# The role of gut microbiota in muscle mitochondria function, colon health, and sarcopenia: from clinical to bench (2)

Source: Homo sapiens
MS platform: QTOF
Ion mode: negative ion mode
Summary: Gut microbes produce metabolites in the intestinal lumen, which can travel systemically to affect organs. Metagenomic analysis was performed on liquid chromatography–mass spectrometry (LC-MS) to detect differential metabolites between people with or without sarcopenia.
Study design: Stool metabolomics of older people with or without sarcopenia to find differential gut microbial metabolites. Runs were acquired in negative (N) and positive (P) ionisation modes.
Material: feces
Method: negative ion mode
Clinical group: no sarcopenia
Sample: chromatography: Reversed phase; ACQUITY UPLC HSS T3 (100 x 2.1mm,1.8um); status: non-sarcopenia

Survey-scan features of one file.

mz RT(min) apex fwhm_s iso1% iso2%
614.982 12.16 2.6e3 4 15 19
217.003 12.17 1.6e5 6 4 1
374.992 12.17 5.8e4 3 6 10
532.980 12.17 1.5e4 3 11 9
690.969 12.17 4.1e3 3 17 18
550.952 12.17 2.9e3 3 18 45
456.994 12.17 2.8e3 6 15 -
234.975 12.18 1.6e4 5 6 33
173.013 12.18 7.8e3 6 7 -
392.964 12.18 6.2e3 4 14 37
412.932 12.18 2.4e3 4 - -
220.995 12.18 1.7e3 8 - -
410.936 12.19 3.2e3 4 - -
980.013 12.26 2.0e3 16 - -
194.928 12.29 3.7e3 8 - -
219.978 12.29 2.5e3 11 - -
146.966 12.30 1.5e3 5 - -
192.958 12.33 2.9e3 9 - -
255.821 12.35 2.6e3 2 - -
257.819 12.35 2.5e3 2 - -
153.868 12.36 2.9e3 9 - -
155.865 12.36 2.3e3 8 - -
197.808 12.38 4.2e4 5 - -
195.811 12.38 3.6e4 6 - -
199.805 12.38 1.8e4 5 - -
160.842 12.38 1.6e4 20 2 93
164.837 12.38 4.9e3 5 - -
134.895 12.38 4.5e3 10 12 31
201.802 12.38 2.7e3 6 - -
116.929 12.38 1.3e5 10 - -
99.926 12.38 2.0e4 11 9 3
117.929 12.38 1.0e4 12 - -
118.927 12.38 2.5e3 11 - -
114.934 12.40 3.5e3 12 - -
209.949 12.42 3.5e3 5 15 16
243.899 12.42 2.7e3 5 - -
225.926 12.42 2.0e3 15 - -
217.003 12.46 3.0e3 12 - -
141.868 12.57 1.9e3 14 - -
221.850 12.58 2.8e3 17 - -
219.851 12.59 3.3e3 15 - -
197.903 12.67 1.6e3 38 - -
194.928 12.71 6.7e3 23 - -
232.874 12.72 3.0e3 18 - -
97.960 12.73 3.7e3 18 - -
292.895 12.73 2.4e3 19 - -
254.856 12.73 1.9e3 26 - -
96.961 12.74 8.6e5 17 - -
98.957 12.74 2.4e4 17 - -
216.909 12.74 4.1e3 18 - -
81.954 12.74 1.5e3 16 - -
79.958 12.75 3.7e4 17 - -
330.842 12.75 2.0e3 19 - -
254.949 12.75 1.9e3 23 - -
151.887 12.75 1.7e3 20 - -
167.882 12.77 1.8e3 32 - -
247.839 12.83 3.9e3 24 16 -
210.900 12.83 1.9e3 45 - -
176.837 12.96 1.5e3 52 - -
